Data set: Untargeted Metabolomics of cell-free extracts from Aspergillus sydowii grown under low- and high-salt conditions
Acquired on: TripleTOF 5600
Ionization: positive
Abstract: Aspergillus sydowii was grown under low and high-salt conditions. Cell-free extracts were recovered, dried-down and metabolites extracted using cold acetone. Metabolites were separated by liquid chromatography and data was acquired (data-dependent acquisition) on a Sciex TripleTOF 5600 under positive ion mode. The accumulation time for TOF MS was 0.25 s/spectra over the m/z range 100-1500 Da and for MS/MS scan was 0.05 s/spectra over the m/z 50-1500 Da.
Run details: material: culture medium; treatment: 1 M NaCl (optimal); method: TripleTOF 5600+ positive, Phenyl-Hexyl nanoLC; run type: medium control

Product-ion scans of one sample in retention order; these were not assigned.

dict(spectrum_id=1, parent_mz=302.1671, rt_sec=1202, mz=[261.086, 258.082, 225.091, 123.117, 267.201, 226.216, 277.054, 249.182, 267.224, 241.212, 221.098, 197.099, 170.114, 284.078], rel=[999, 379, 353, 176, 129, 116, 89, 71, 67, 64, 61, 47, 44, 41])

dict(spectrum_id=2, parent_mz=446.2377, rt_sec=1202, mz=[446.238, 232.116, 342.019, 288.181, 256.154, 159.064, 124.112, 341.014, 430.100, 156.134, 100.076, 192.082, 324.984, 148.065], rel=[999, 475, 319, 214, 196, 177, 141, 132, 104, 66, 45, 44, 40, 37])

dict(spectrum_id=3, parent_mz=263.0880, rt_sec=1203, mz=[263.090, 245.152, 167.060, 195.053, 139.040, 217.161, 105.032, 220.143, 222.166, 219.137, 245.202, 121.029, 217.137, 123.042], rel=[999, 198, 94, 88, 84, 67, 49, 32, 28, 28, 22, 21, 16, 15])

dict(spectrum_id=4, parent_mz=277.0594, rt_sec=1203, mz=[217.139, 219.157, 117.074, 259.209, 135.118, 149.133, 213.158, 121.103, 93.070, 235.169, 185.136, 159.115, 107.085, 119.088], rel=[999, 507, 214, 138, 128, 98, 90, 69, 63, 60, 56, 52, 46, 45])

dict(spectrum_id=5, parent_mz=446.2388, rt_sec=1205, mz=[446.239, 232.118, 342.019, 288.180, 256.154, 159.066, 124.111, 341.012, 430.090, 100.077, 208.045, 123.118, 258.125, 288.210], rel=[999, 400, 271, 216, 181, 173, 126, 86, 62, 60, 26, 24, 22, 21])

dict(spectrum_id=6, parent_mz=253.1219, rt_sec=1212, mz=[105.034, 235.206, 197.119, 217.195, 197.110, 131.086, 236.172, 235.100, 141.054, 197.132, 235.120, 155.099, 137.096, 235.171], rel=[999, 603, 414, 368, 318, 260, 232, 185, 171, 170, 162, 151, 142, 139])

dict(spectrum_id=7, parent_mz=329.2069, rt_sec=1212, mz=[329.209, 271.262, 98.986, 294.213, 293.260, 229.215, 283.179, 241.225, 276.209, 294.230, 311.219, 293.204, 251.009, 174.985], rel=[999, 251, 150, 146, 110, 94, 77, 77, 73, 72, 71, 66, 61, 61])

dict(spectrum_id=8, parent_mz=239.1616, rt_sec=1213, mz=[161.060, 239.161, 221.095, 193.100, 221.157, 133.063, 219.141, 105.035, 203.084, 193.043, 178.077], rel=[999, 652, 625, 195, 173, 127, 108, 107, 73, 69, 40])

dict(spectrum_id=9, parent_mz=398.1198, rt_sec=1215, mz=[213.037, 351.133, 352.181, 351.151, 229.016, 357.218, 335.135, 123.121, 353.136], rel=[999, 682, 626, 363, 189, 151, 97, 78, 66])

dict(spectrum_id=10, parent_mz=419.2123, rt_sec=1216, mz=[60.058, 331.136, 149.024, 57.080, 122.107, 373.182, 170.118, 373.165, 331.263, 123.119, 106.074, 60.993, 120.090, 401.214], rel=[999, 365, 205, 147, 143, 131, 127, 125, 118, 108, 100, 76, 71, 65])

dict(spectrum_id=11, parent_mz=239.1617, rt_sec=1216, mz=[239.159, 161.059, 221.098, 221.157, 219.143, 105.034, 193.098, 133.067, 219.163, 151.033, 143.048, 193.048, 203.085, 203.096], rel=[999, 490, 295, 123, 118, 67, 66, 46, 39, 38, 37, 31, 24, 24])

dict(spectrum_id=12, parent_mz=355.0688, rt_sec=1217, mz=[355.070, 266.999, 337.235, 319.243, 337.204, 254.868, 73.048, 337.129, 299.147, 281.138, 213.157, 295.900, 281.055, 351.187], rel=[999, 418, 107, 83, 75, 68, 65, 64, 64, 52, 40, 33, 29, 29])

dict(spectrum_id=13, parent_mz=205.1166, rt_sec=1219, mz=[205.117, 149.023, 176.096, 167.088, 125.043, 134.048, 185.101, 158.085, 187.148, 149.089, 131.085, 105.040, 159.967, 143.054], rel=[999, 994, 713, 377, 288, 232, 218, 158, 156, 126, 118, 117, 87, 82])

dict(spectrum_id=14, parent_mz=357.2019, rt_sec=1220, mz=[357.199, 339.191, 311.221, 339.217, 321.178, 198.131, 268.979, 250.152, 243.097, 339.256, 337.180, 322.228, 115.039, 257.116], rel=[999, 520, 165, 79, 77, 61, 59, 45, 45, 40, 40, 39, 35, 35])

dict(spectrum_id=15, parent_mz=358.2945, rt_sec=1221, mz=[340.184, 317.139, 358.299, 317.090, 295.230, 277.215, 198.125, 316.220, 155.106, 139.110, 244.090], rel=[999, 905, 317, 298, 288, 279, 236, 199, 139, 132, 87])

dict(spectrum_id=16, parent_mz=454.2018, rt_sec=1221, mz=[198.032, 315.095, 366.155, 362.155, 338.160, 348.158, 227.039, 348.137, 286.082, 227.024, 351.174, 414.245, 228.045, 351.199], rel=[999, 756, 611, 540, 490, 367, 344, 271, 266, 250, 222, 193, 179, 177])

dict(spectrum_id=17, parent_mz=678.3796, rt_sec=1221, mz=[366.155, 367.154, 678.376, 350.153, 492.243, 349.147, 348.139, 492.265, 398.137, 474.235, 539.263, 351.180, 320.144, 567.270], rel=[999, 842, 442, 268, 156, 137, 130, 100, 75, 65, 64, 59, 53, 52])

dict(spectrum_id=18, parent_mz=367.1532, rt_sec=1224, mz=[349.147, 257.044, 309.199, 255.028, 351.189, 239.035, 349.234, 237.130, 279.185, 331.229], rel=[999, 119, 104, 90, 81, 69, 58, 52, 50, 40])

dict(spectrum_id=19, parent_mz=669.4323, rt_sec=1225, mz=[357.198, 631.408, 649.406, 631.433, 613.407, 335.218, 613.387, 453.176, 613.456, 343.026, 337.190], rel=[999, 496, 355, 333, 293, 277, 216, 124, 86, 43, 43])

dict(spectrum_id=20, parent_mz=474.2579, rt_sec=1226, mz=[60.057, 439.303], rel=[999, 150])

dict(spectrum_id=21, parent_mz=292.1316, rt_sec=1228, mz=[292.131, 246.124, 245.154, 274.189, 188.989, 234.020, 257.220, 188.011, 246.183, 161.059, 257.200, 275.121, 246.143, 105.031], rel=[999, 154, 59, 36, 34, 34, 29, 29, 26, 24, 24, 23, 22, 21])

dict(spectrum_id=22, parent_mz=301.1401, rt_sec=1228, mz=[255.210, 285.053, 219.211, 105.031, 228.201, 212.870, 199.143], rel=[999, 422, 370, 320, 189, 91, 88])

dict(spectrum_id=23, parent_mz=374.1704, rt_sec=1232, mz=[358.068, 269.995, 268.997, 60.059, 268.001, 358.091, 73.047, 149.062, 312.146, 287.014, 288.017, 328.143], rel=[999, 423, 195, 151, 143, 141, 71, 55, 50, 48, 46, 41])

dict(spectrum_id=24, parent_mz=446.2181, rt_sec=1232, mz=[342.017, 341.018, 430.091, 105.070, 147.068, 325.986, 215.104, 148.065, 429.194], rel=[999, 324, 229, 70, 66, 54, 46, 45, 43])

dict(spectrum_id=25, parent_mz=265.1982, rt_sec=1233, mz=[217.142, 219.157, 245.172, 265.195, 247.186], rel=[999, 733, 226, 211, 142])

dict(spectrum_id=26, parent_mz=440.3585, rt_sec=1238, mz=[423.330, 171.173, 235.152, 423.361, 177.112, 229.219, 71.089, 253.169, 195.123, 293.192, 101.099, 133.085, 157.088, 57.071], rel=[999, 588, 409, 342, 236, 218, 196, 177, 170, 152, 134, 128, 111, 101])

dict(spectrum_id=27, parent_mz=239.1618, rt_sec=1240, mz=[239.162, 221.157, 219.140, 221.096, 161.057, 91.056, 197.070, 193.045, 221.118, 197.083, 161.068, 127.105, 221.187, 217.130], rel=[999, 219, 218, 79, 57, 27, 26, 20, 18, 17, 16, 14, 12, 12])

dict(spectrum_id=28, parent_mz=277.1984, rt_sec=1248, mz=[217.140, 219.155, 117.071, 234.183, 91.053], rel=[999, 526, 191, 93, 58])

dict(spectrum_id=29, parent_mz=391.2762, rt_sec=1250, mz=[149.023, 332.217, 331.220, 279.155, 373.243, 283.045, 279.176, 358.078, 289.145, 167.036, 333.186, 377.276, 373.268, 320.192], rel=[999, 616, 483, 396, 269, 234, 180, 179, 161, 155, 115, 98, 73, 68])

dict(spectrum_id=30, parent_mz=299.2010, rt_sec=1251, mz=[299.202, 283.053, 253.194, 211.145, 225.166, 281.043, 243.132, 281.201, 219.138, 281.231, 186.992, 257.259, 253.156, 281.212], rel=[999, 556, 398, 112, 65, 63, 61, 61, 53, 44, 39, 36, 34, 34])
